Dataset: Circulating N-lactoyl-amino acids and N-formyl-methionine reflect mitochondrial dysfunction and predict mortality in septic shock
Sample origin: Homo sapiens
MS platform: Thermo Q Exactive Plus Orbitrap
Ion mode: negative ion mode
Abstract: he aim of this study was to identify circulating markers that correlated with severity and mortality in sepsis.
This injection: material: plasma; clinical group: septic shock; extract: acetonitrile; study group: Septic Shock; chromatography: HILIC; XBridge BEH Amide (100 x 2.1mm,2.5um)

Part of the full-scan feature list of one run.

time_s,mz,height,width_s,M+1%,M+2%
154,120.017,8.7e4,12,-,-
154,223.020,8.4e4,10,-,-
154,775.679,7.5e4,12,-,-
154,187.098,7.1e4,21,-,-
154,127.076,6.8e4,15,-,-
154,112.999,6.8e4,11,-,-
154,128.010,6.7e4,12,-,-
154,182.028,6.3e4,11,-,-
154,227.129,6.3e4,14,-,-
154,227.093,6.3e4,14,-,-
154,197.994,6.0e4,11,-,-
154,179.035,5.8e4,12,-,-
154,475.161,5.7e4,14,-,-
154,270.943,5.7e4,16,-,-
154,136.991,5.6e4,14,-,-
154,319.140,5.6e4,11,-,-
154,182.989,5.5e4,17,-,-
154,221.030,5.3e4,7,-,-
154,286.974,5.2e4,15,-,-
154,164.002,5.2e4,15,-,-
154,190.051,5.1e4,15,-,-
154,182.093,5.1e4,14,-,-
154,196.025,5.1e4,11,-,-
154,241.217,5.0e4,16,-,-
154,135.030,5.0e4,16,-,-
154,78.967,4.8e4,7,-,-
154,99.926,4.8e4,25,-,-
154,552.292,4.7e4,16,-,-
154,656.273,4.4e4,43,-,-
154,275.104,4.3e4,13,-,-
154,155.947,4.3e4,9,-,-
154,336.160,4.3e4,7,-,-
154,167.108,4.2e4,22,-,-
154,323.223,4.2e4,14,-,-
154,221.039,4.2e4,8,-,-
154,164.035,4.1e4,15,-,-
154,224.093,4.0e4,15,-,-
154,186.114,3.7e4,9,-,-
154,214.109,3.7e4,11,-,-
154,94.005,3.5e4,53,-,-
154,499.292,3.4e4,14,-,-
154,125.061,3.4e4,7,-,-
154,157.989,3.3e4,10,-,-
154,142.996,3.2e4,19,-,-
154,109.029,3.1e4,24,-,-
155,76.970,7.0e5,11,-,-
155,196.994,5.4e5,11,-,-
155,289.617,4.7e5,10,33,-
155,202.109,3.7e5,15,-,-
155,95.980,2.6e5,11,-,-
155,232.979,2.3e5,10,-,-
155,214.094,2.3e5,10,25,-
155,170.082,2.3e5,12,-,-
155,181.009,2.0e5,14,-,-
155,179.038,1.9e5,21,-,-
155,265.108,1.8e5,11,-,-
155,470.289,1.6e5,17,-,-
155,268.029,1.4e5,10,-,-
155,100.986,1.1e5,19,-,-
155,286.105,1.1e5,10,-,-
155,198.966,1.1e5,11,-,-
155,201.077,9.2e4,15,-,-
155,282.252,8.6e4,10,-,-
155,102.020,8.6e4,16,-,-
155,172.098,8.6e4,14,-,-
155,296.617,8.6e4,9,-,-
155,511.218,7.8e4,16,-,-
155,116.035,7.6e4,14,-,-
155,156.001,7.6e4,16,-,-
155,314.928,6.8e4,6,-,-
155,184.000,6.3e4,12,-,-
155,309.207,6.2e4,15,-,-
155,179.071,5.8e4,7,-,-
155,138.986,4.9e4,7,-,-
155,135.012,4.6e4,12,-,-
155,100.988,4.5e4,16,-,-
155,126.020,4.1e4,34,-,-
155,262.620,3.9e4,6,-,-
155,172.062,3.7e4,10,-,-
155,214.940,3.6e4,7,-,-
155,77.970,3.6e4,9,-,-
155,310.141,3.3e4,9,-,-
155,127.051,3.2e4,25,-,-
156,99.007,2.8e5,15,-,-
156,293.176,2.5e5,16,18,-
156,86.982,1.6e5,14,-,-
156,158.950,1.6e5,10,-,-
156,285.207,1.4e5,15,-,-
156,106.059,1.3e5,14,-,-
156,115.944,1.2e5,10,-,-
156,189.113,1.2e5,11,-,-
156,389.091,1.1e5,10,-,-
156,166.984,1.1e5,14,-,-
156,99.045,9.9e4,29,-,-
156,230.013,9.9e4,11,-,-
156,164.978,9.8e4,14,-,-
156,139.007,9.8e4,15,-,-
156,253.108,9.5e4,11,-,-
156,144.067,8.9e4,10,-,-
156,188.939,8.7e4,16,-,-
156,200.986,8.3e4,14,-,-
156,187.055,8.0e4,11,-,-
156,187.061,7.9e4,15,-,-
156,199.007,7.7e4,15,-,-
156,180.034,7.5e4,10,-,-
156,185.082,6.9e4,14,-,-
156,204.913,6.2e4,21,-,-
156,241.085,5.9e4,10,-,-
156,263.628,5.3e4,6,-,-
156,237.062,5.2e4,21,-,-
156,311.071,5.2e4,17,-,-
156,155.071,5.0e4,37,-,-
156,262.955,4.8e4,7,-,-
156,215.092,4.7e4,15,-,-
156,194.940,4.6e4,7,-,-
156,255.114,4.4e4,15,-,-
156,259.182,4.4e4,11,-,-
156,242.104,4.3e4,15,-,-
156,325.184,4.0e4,6,-,-
156,144.996,3.8e4,16,-,-
156,127.015,3.6e4,26,-,-
156,596.287,3.2e4,7,-,-
156,337.119,3.1e4,16,-,-
157,113.024,8.3e5,9,6,-
157,87.006,4.7e5,6,-,-
157,232.028,4.1e5,12,-,-
157,331.176,2.4e5,14,18,-
157,143.035,2.1e5,14,-,-
157,204.971,1.9e5,15,-,-
157,87.036,1.9e5,6,-,-
157,87.000,1.7e5,6,-,-
157,530.310,1.7e5,15,43,-
157,154.051,1.6e5,14,-,-
157,182.032,1.5e5,16,-,-
157,87.019,1.1e5,16,-,-
157,159.066,9.2e4,16,-,-
157,600.229,8.9e4,17,-,-
157,201.113,8.8e4,14,-,-
157,117.050,8.5e4,5,-,-
157,265.144,8.0e4,11,-,-
157,536.265,5.8e4,14,-,-
157,123.045,5.7e4,19,-,-
157,319.192,5.5e4,14,-,-
157,213.078,5.3e4,27,-,-
157,228.932,5.2e4,24,-,-
157,537.251,5.1e4,31,-,-
157,87.453,4.9e4,17,-,-
157,297.207,4.8e4,12,-,-
157,297.171,4.3e4,17,-,-
157,104.007,4.3e4,19,-,-
157,161.082,4.1e4,25,-,-
157,197.082,3.9e4,15,-,-
157,122.967,3.2e4,7,-,-
159,118.041,4.3e5,17,13,-
159,131.035,4.2e5,19,-,-
159,173.082,1.4e5,16,-,-
159,214.145,1.3e5,11,-,-
159,117.051,1.2e5,4,-,-
159,154.062,9.8e4,19,-,-
159,122.976,8.9e4,25,-,-
159,89.043,8.4e4,15,-,-
159,138.020,7.5e4,14,-,-
159,245.093,5.4e4,11,-,-
159,238.077,5.2e4,11,-,-
159,243.081,5.0e4,10,-,-
159,116.063,4.5e4,10,-,-
159,405.265,4.4e4,26,-,-
159,162.960,4.3e4,17,-,-
159,323.019,3.5e4,11,-,-
160,197.068,8.3e5,11,8,-
160,269.151,1.9e5,22,15,-
160,136.052,1.8e5,19,-,-
160,117.051,1.7e5,7,-,-
160,367.103,1.2e5,14,-,-
160,166.051,1.1e5,14,-,-
160,203.129,1.1e5,16,-,-
160,183.061,9.2e4,16,-,-
160,216.033,6.8e4,10,-,-
160,161.056,6.7e4,14,-,-
160,214.955,5.9e4,15,-,-
160,471.293,5.7e4,15,-,-
160,114.056,4.5e4,14,-,-
160,122.036,3.6e4,25,-,-
160,137.986,3.3e4,9,-,-
161,213.017,8.3e5,12,8,38
161,197.032,2.2e5,14,-,-
161,190.994,2.0e5,29,-,-
161,210.044,1.8e5,11,-,-
161,90.017,1.7e5,9,-,-
161,112.004,1.5e5,11,-,-
161,71.050,1.3e5,30,-,-
161,173.039,1.1e5,9,-,-
161,194.004,9.4e4,28,-,-
161,210.932,5.6e4,9,-,-
161,86.568,5.3e4,14,-,-
161,121.033,4.5e4,7,-,-
161,204.978,4.3e4,22,-,-
161,151.993,4.3e4,26,-,-
161,119.068,4.2e4,25,-,-
161,186.934,3.9e4,6,-,-
161,158.046,3.9e4,16,-,-
161,230.929,3.5e4,6,-,-
161,108.030,3.5e4,10,-,-
162,219.037,4.2e5,12,-,-
162,209.068,2.2e5,17,-,-
162,221.035,1.3e5,10,-,-
162,208.935,1.0e5,15,-,-
162,265.057,9.9e4,16,-,-
162,148.983,8.2e4,28,-,-
162,105.019,8.0e4,17,-,-
162,194.906,7.6e4,37,-,-
162,578.246,6.3e4,9,-,-
162,558.305,6.1e4,23,-,-
162,250.108,5.5e4,10,-,-
162,206.968,3.4e4,26,-,-
164,96.970,2.5e5,10,-,-
164,165.092,1.3e5,25,-,-
164,98.967,9.1e4,11,-,-
164,271.077,5.7e4,12,-,-
164,165.078,3.1e4,9,-,-
164,210.088,2.9e4,12,-,-
165,197.007,7.5e5,21,6,-
165,125.036,2.5e5,12,-,-
165,227.087,2.2e5,17,-,-
165,212.981,7.9e4,20,-,-
165,117.097,7.8e4,11,-,-
165,144.111,7.0e4,24,-,-
165,228.028,5.1e4,21,-,-
165,191.108,5.0e4,37,-,-
165,201.020,3.9e4,20,-,-
165,234.963,3.4e4,21,-,-
165,313.025,3.0e4,18,-,-
165,102.010,2.9e4,28,-,-
166,293.055,7.7e5,12,10,33
166,110.036,5.3e5,30,-,-
166,126.031,3.4e5,32,-,-
166,130.011,9.0e4,28,-,-
166,511.302,7.6e4,14,-,-
166,117.041,4.8e4,20,-,-
166,307.005,4.7e4,17,-,-
166,166.027,4.0e4,17,-,-
166,211.055,3.6e4,9,-,-
166,237.973,3.0e4,19,-,-
166,331.997,3.0e4,10,-,-
167,257.078,5.0e5,12,12,-
167,167.066,2.2e5,17,-,-
167,203.042,1.3e5,11,-,-
167,345.094,6.3e4,14,-,-
167,199.038,4.0e4,11,-,-
167,141.044,3.7e4,20,-,-
167,180.926,2.9e4,21,-,-
169,442.122,2.6e5,10,16,-
169,218.989,1.6e5,23,-,-
169,369.080,1.1e5,20,-,-
169,215.990,6.9e4,19,-,-
169,317.099,6.8e4,11,-,-
169,205.039,4.2e4,9,-,-
169,117.070,3.8e4,15,-,-
169,225.009,3.3e4,20,-,-
169,358.002,3.1e4,20,-,-
170,143.108,7.2e5,24,-,-
170,128.035,3.2e5,27,7,-
170,320.073,2.3e5,10,12,-
170,117.052,2.0e5,15,-,-
170,172.022,1.9e5,29,-,-
170,203.027,1.4e5,21,-,-
170,195.054,9.0e4,11,-,-
170,349.242,5.4e4,19,-,-
170,117.063,5.2e4,20,-,-
170,349.202,4.7e4,31,-,-
170,122.025,4.3e4,25,-,-
170,196.048,3.8e4,10,-,-
170,117.038,3.5e4,14,-,-
170,197.051,3.2e4,7,-,-
170,255.082,3.1e4,6,-,-
170,219.099,3.0e4,9,-,-
171,85.005,6.6e5,7,-,-
171,269.014,1.2e5,21,-,-
171,117.013,9.2e4,16,-,-
171,310.015,6.5e4,18,-,-
171,300.039,5.6e4,37,-,-
171,171.986,4.8e4,19,-,-
171,247.032,4.3e4,23,-,-
171,163.061,4.1e4,11,-,-
171,89.035,3.1e4,9,-,-
171,184.986,2.8e4,24,-,-
172,159.077,1.9e5,11,-,-
172,144.967,1.1e5,27,-,-
172,86.982,1.1e5,6,-,-
172,506.265,7.8e4,27,42,38
172,87.037,6.7e4,7,-,-
172,230.064,6.3e4,18,-,-
172,241.995,5.9e4,23,-,-
172,117.099,5.8e4,9,-,-
172,206.018,5.1e4,23,-,-
172,117.064,4.0e4,16,-,-
172,97.066,3.1e4,19,-,-
174,200.017,6.1e5,21,-,-
174,87.012,2.2e5,10,-,-
174,119.060,2.1e5,25,-,-
174,227.054,1.4e5,18,-,-
174,133.051,8.3e4,26,-,-
174,222.937,4.1e4,24,-,-
174,170.015,3.2e4,14,-,-
174,348.133,2.8e4,13,-,-
175,99.009,2.3e5,43,-,-
175,125.025,1.0e5,28,-,-
175,117.061,8.5e4,25,-,-
175,147.977,5.6e4,23,-,-
175,533.284,2.9e4,19,-,-
175,279.010,2.8e4,18,-,-
175,120.038,2.8e4,26,-,-
176,217.089,4.8e4,10,-,-
176,166.949,3.5e4,24,-,-
176,288.049,3.2e4,13,-,-
176,311.097,2.7e4,9,-,-
177,117.052,1.8e5,16,-,-
177,87.012,1.6e5,9,-,-
177,221.999,1.4e5,23,-,-
177,132.075,7.2e4,24,-,-
177,87.014,6.0e4,26,-,-
177,236.010,4.2e4,19,-,-
177,120.057,4.1e4,33,-,-
177,283.962,3.5e4,21,-,-
177,477.214,3.4e4,25,-,-
177,300.992,2.8e4,13,-,-
179,169.012,3.9e5,29,-,-
179,151.061,2.5e5,10,-,-
179,117.059,1.9e5,25,-,-
179,151.996,7.4e4,29,-,-
180,127.001,2.8e5,30,-,-
180,97.041,2.2e5,113,-,-
180,284.089,1.6e5,11,-,-
180,262.620,1.2e5,18,30,-
180,199.059,1.1e5,18,-,-
180,151.026,9.6e4,11,-,-
180,263.029,5.2e4,16,-,-
180,173.957,2.8e4,9,-,-
181,317.066,1.0e5,9,-,-
181,84.029,4.7e4,67,-,-
181,152.046,3.2e4,14,-,-
181,77.016,2.9e4,11,-,-
182,146.966,1.6e5,20,-,-
182,341.110,7.2e4,10,-,-
182,216.034,6.9e4,11,-,-
182,134.047,6.4e4,27,-,-
182,263.054,5.8e4,10,-,-
182,320.065,3.6e4,15,-,-
182,356.099,3.1e4,11,-,-
182,359.099,3.0e4,8,-,-
184,177.040,5.5e5,14,8,7
184,124.002,2.1e5,32,-,-
184,240.036,7.0e4,9,-,-
184,203.033,6.2e4,9,-,-
184,135.056,4.0e4,25,-,-
185,362.084,9.3e4,10,-,-
185,106.041,8.4e4,37,-,-
185,268.059,6.4e4,5,-,-
185,101.981,5.0e4,19,-,-
185,266.028,4.1e4,9,-,-
186,157.013,2.5e5,4,-,-
186,245.130,1.5e5,9,-,-
186,422.121,5.5e4,5,-,-
186,244.015,5.1e4,5,-,-
186,226.049,4.6e4,7,-,-
186,223.020,3.7e4,21,-,-
186,221.067,3.0e4,10,-,-
186,135.012,2.8e4,7,-,-
187,306.058,5.1e5,7,-,-
187,428.106,2.9e5,5,-,-
187,192.990,2.7e5,5,-,-
187,435.090,1.1e5,5,-,-
187,194.987,7.9e4,6,-,-
187,74.962,5.5e4,26,-,-
187,195.087,5.4e4,7,-,-
187,205.044,3.0e4,24,-,-
189,119.947,2.6e5,6,-,-
189,239.009,1.5e5,5,-,-
189,121.944,7.6e4,5,-,-
189,135.066,6.5e4,8,-,-
189,241.006,4.9e4,5,-,-
189,259.182,3.0e4,9,-,-
190,197.808,3.3e5,17,-,-
190,195.811,2.6e5,12,-,-
190,199.805,1.4e5,15,-,-
190,425.121,1.4e5,10,-,-
190,228.966,5.6e4,5,-,-
190,266.923,4.6e4,7,-,-
191,142.066,5.6e5,12,-,-
191,154.881,4.4e5,9,-,-
191,290.919,4.3e5,6,-,-
191,250.949,4.0e5,7,-,-
191,281.106,3.8e5,7,16,27
191,581.241,3.2e5,9,40,-
191,252.946,2.9e5,7,-,-
191,269.151,2.4e5,7,-,-
191,507.223,1.4e5,8,-,-
191,201.027,1.4e5,7,-,-
191,255.822,8.8e4,13,-,-
191,158.871,8.5e4,13,-,-
